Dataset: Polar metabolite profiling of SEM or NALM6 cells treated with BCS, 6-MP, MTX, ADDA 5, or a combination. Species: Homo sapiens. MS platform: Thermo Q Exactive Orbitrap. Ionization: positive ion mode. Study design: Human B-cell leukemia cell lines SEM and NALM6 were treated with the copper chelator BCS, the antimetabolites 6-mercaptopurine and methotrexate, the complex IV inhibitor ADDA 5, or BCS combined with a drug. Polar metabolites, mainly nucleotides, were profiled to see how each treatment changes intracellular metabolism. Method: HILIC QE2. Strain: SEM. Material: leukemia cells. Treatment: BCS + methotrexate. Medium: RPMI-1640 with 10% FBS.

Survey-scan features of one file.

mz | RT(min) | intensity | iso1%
87.092 | 2.41 | 3.8e6 | -
128.118 | 2.41 | 2.7e6 | -
76.039 | 2.41 | 2.0e6 | -
101.035 | 2.41 | 2.0e6 | -
192.124 | 2.44 | 1.9e6 | -
98.071 | 2.46 | 5.2e7 | 4
85.076 | 2.46 | 4.3e7 | -
786.599 | 2.49 | 9.9e6 | -
761.586 | 2.49 | 9.0e6 | -
121.076 | 2.49 | 7.8e6 | 8
810.599 | 2.49 | 6.9e6 | -
521.083 | 2.49 | 5.7e6 | 33
149.082 | 2.49 | 5.1e6 | -
758.567 | 2.49 | 4.8e6 | -
808.583 | 2.49 | 4.3e6 | 63
782.568 | 2.49 | 4.2e6 | -
413.125 | 2.49 | 3.4e6 | 16
733.556 | 2.49 | 3.1e6 | -
377.095 | 2.49 | 2.9e6 | -
120.068 | 2.49 | 2.5e6 | -
111.067 | 2.49 | 2.1e6 | -
167.082 | 2.51 | 1.5e8 | 9
149.071 | 2.51 | 2.5e7 | 10
355.113 | 2.51 | 1.3e7 | 13
195.123 | 2.51 | 5.0e6 | 7
136.063 | 2.51 | 2.9e6 | -
241.081 | 2.51 | 2.2e6 | 11
118.086 | 2.51 | 2.1e6 | -
169.097 | 2.59 | 4.7e6 | -
125.090 | 2.64 | 1.6e7 | -
85.076 | 2.68 | 2.8e7 | -
85.076 | 2.78 | 3.1e7 | -
101.071 | 2.78 | 1.5e7 | -
140.082 | 2.78 | 9.7e6 | -
126.103 | 2.78 | 5.7e6 | -
142.098 | 2.78 | 4.7e6 | -
124.064 | 2.78 | 4.5e6 | -
125.071 | 2.78 | 2.9e6 | -
97.076 | 2.78 | 2.9e6 | -
87.092 | 2.78 | 2.7e6 | -
111.055 | 2.83 | 3.1e6 | -
760.583 | 2.86 | 1.2e7 | 49
366.075 | 2.86 | 7.7e6 | -
786.599 | 2.86 | 6.1e6 | -
323.087 | 2.86 | 5.9e6 | 14
521.083 | 2.86 | 5.0e6 | 32
197.092 | 2.86 | 4.7e6 | -
788.614 | 2.86 | 4.6e6 | 41
251.102 | 2.86 | 2.9e6 | -
294.054 | 2.86 | 2.8e6 | 11
554.107 | 2.86 | 2.2e6 | 22
124.087 | 2.88 | 2.9e8 | 0
98.071 | 2.88 | 5.1e7 | -
125.090 | 2.88 | 1.9e7 | 3
179.093 | 2.91 | 5.1e6 | -
166.109 | 2.91 | 1.9e6 | -
79.021 | 2.93 | 2.9e7 | -
125.082 | 2.93 | 3.7e6 | -
183.077 | 2.96 | 1.5e7 | 8
102.055 | 2.96 | 7.9e6 | 4
201.087 | 2.96 | 6.7e6 | 8
101.071 | 2.98 | 5.1e6 | -
79.021 | 3.01 | 3.1e7 | 2
85.076 | 3.01 | 1.9e7 | -
166.098 | 3.05 | 8.6e7 | 9
155.082 | 3.05 | 1.2e7 | 7
83.060 | 3.05 | 7.9e6 | 4
290.087 | 3.05 | 4.5e6 | 14
256.093 | 3.05 | 3.2e6 | 14
186.076 | 3.05 | 2.0e6 | -
85.076 | 3.10 | 1.9e7 | -
149.071 | 3.10 | 1.6e7 | 10
149.082 | 3.10 | 4.5e6 | -
123.079 | 3.10 | 3.3e6 | -
123.055 | 3.10 | 2.4e6 | 8
111.067 | 3.10 | 1.9e6 | -
190.098 | 3.13 | 7.9e6 | 9
141.066 | 3.13 | 2.1e6 | -
85.076 | 3.23 | 2.9e7 | 4
167.082 | 3.23 | 9.0e6 | -
313.103 | 3.23 | 3.9e6 | 15
101.071 | 3.35 | 1.6e7 | -
142.098 | 3.35 | 5.3e6 | -
137.082 | 3.35 | 4.7e6 | -
232.081 | 3.35 | 2.0e6 | 12
85.076 | 3.38 | 3.1e7 | -
149.071 | 3.38 | 2.0e7 | 10
760.583 | 3.38 | 4.9e6 | 46
99.055 | 3.38 | 3.0e6 | -
127.039 | 3.38 | 2.5e6 | -
373.124 | 3.38 | 2.5e6 | 15
99.075 | 3.38 | 2.4e6 | -
786.599 | 3.38 | 2.3e6 | 55
445.108 | 3.38 | 2.2e6 | -
788.615 | 3.38 | 2.1e6 | -
113.071 | 3.38 | 2.1e6 | -
124.082 | 3.38 | 1.9e6 | -
100.063 | 3.40 | 1.9e6 | -
111.067 | 3.42 | 2.6e6 | -
115.050 | 3.42 | 2.0e6 | -
137.082 | 3.47 | 4.2e6 | -
185.092 | 3.50 | 7.1e7 | 9
167.082 | 3.50 | 1.7e7 | -
288.071 | 3.50 | 2.0e6 | -
85.076 | 3.54 | 2.5e7 | 6
122.071 | 3.54 | 7.4e6 | -
126.103 | 3.54 | 5.4e6 | -
137.082 | 3.54 | 4.9e6 | -
232.154 | 3.54 | 2.1e6 | 11
113.071 | 3.57 | 7.2e7 | -
95.060 | 3.57 | 1.9e7 | 5
290.087 | 3.57 | 1.3e7 | 12
170.081 | 3.57 | 2.9e6 | -
202.071 | 3.57 | 2.2e6 | -
101.071 | 3.62 | 1.1e7 | -
87.092 | 3.62 | 2.7e6 | -
128.118 | 3.62 | 2.2e6 | -
95.060 | 3.64 | 1.7e7 | 5
112.087 | 3.64 | 6.1e6 | 6
103.087 | 3.64 | 5.4e6 | -
114.074 | 3.64 | 4.4e6 | -
110.071 | 3.64 | 4.0e6 | -
136.087 | 3.64 | 3.2e6 | -
97.076 | 3.64 | 3.0e6 | 5
127.087 | 3.64 | 2.7e6 | -
138.066 | 3.64 | 2.0e6 | -
73.076 | 3.64 | 1.9e6 | -
477.950 | 3.67 | 4.1e6 | -
450.933 | 3.67 | 3.0e6 | -
85.076 | 3.69 | 3.4e7 | -
81.045 | 3.69 | 6.7e6 | -
123.079 | 3.69 | 5.3e6 | -
195.077 | 3.69 | 3.4e6 | 9
124.083 | 3.69 | 2.1e6 | -
139.074 | 3.69 | 2.1e6 | -
99.079 | 3.69 | 2.0e6 | -
171.076 | 3.71 | 2.7e6 | 9
215.103 | 3.74 | 1.4e7 | 9
359.108 | 3.74 | 3.0e6 | -
143.082 | 3.76 | 2.8e6 | -
98.071 | 3.81 | 4.8e7 | -
213.087 | 3.84 | 5.0e6 | 11
104.071 | 3.86 | 2.1e6 | -
81.045 | 3.93 | 6.2e6 | -
232.081 | 4.03 | 1.0e7 | 11
172.060 | 4.03 | 3.4e6 | 8
257.077 | 4.05 | 7.9e7 | 11
180.087 | 4.05 | 4.5e6 | 6
301.103 | 4.05 | 3.1e6 | 13
83.060 | 4.05 | 3.1e6 | -
445.978 | 4.08 | 6.4e7 | 16
343.113 | 4.08 | 1.7e7 | 15
410.940 | 4.08 | 1.9e6 | -
104.071 | 4.10 | 4.2e6 | -
136.062 | 4.12 | 3.5e6 | -
83.060 | 4.15 | 3.8e6 | -
167.082 | 4.17 | 5.5e6 | -
143.082 | 4.20 | 6.8e6 | -
130.050 | 4.22 | 3.1e6 | -
101.071 | 4.24 | 5.2e6 | -
136.062 | 4.29 | 8.4e6 | 6
143.082 | 4.32 | 9.1e6 | 6
125.090 | 4.37 | 1.3e7 | -
79.021 | 4.46 | 2.2e6 | -
117.085 | 4.51 | 4.2e6 | 4
204.087 | 4.51 | 3.9e6 | 9
148.060 | 4.65 | 3.9e6 | -
289.055 | 4.70 | 1.1e7 | 11
98.071 | 4.75 | 3.3e7 | -
122.071 | 4.75 | 3.4e6 | -
176.114 | 4.82 | 9.4e6 | -
129.105 | 4.90 | 1.2e7 | -
120.081 | 4.90 | 7.3e6 | 8
201.087 | 4.90 | 3.0e6 | 9
287.087 | 4.90 | 2.7e6 | -
176.114 | 4.92 | 1.2e7 | -
166.086 | 4.92 | 7.5e6 | 10
148.060 | 4.92 | 7.2e6 | -
85.076 | 4.97 | 1.8e7 | -
122.071 | 5.04 | 3.8e6 | -
98.071 | 5.06 | 3.8e7 | -
85.076 | 5.06 | 1.9e7 | -
186.076 | 5.09 | 9.5e6 | 9
168.066 | 5.11 | 3.3e6 | 8
414.005 | 5.16 | 8.4e7 | 17
809.977 | 5.18 | 1.1e7 | 36
157.061 | 5.18 | 1.9e6 | 9
255.043 | 5.28 | 2.5e7 | -
97.076 | 5.28 | 3.5e6 | 4
137.082 | 5.28 | 3.4e6 | -
241.064 | 5.28 | 3.3e6 | -
126.103 | 5.28 | 2.3e6 | -
73.076 | 5.28 | 2.1e6 | -
98.071 | 5.31 | 3.5e7 | -
173.092 | 5.31 | 9.6e6 | 7
481.048 | 5.31 | 3.1e6 | 19
129.066 | 5.33 | 2.0e6 | -
132.102 | 5.35 | 7.2e6 | -
139.119 | 5.35 | 3.8e6 | -
111.055 | 5.35 | 3.5e6 | 7
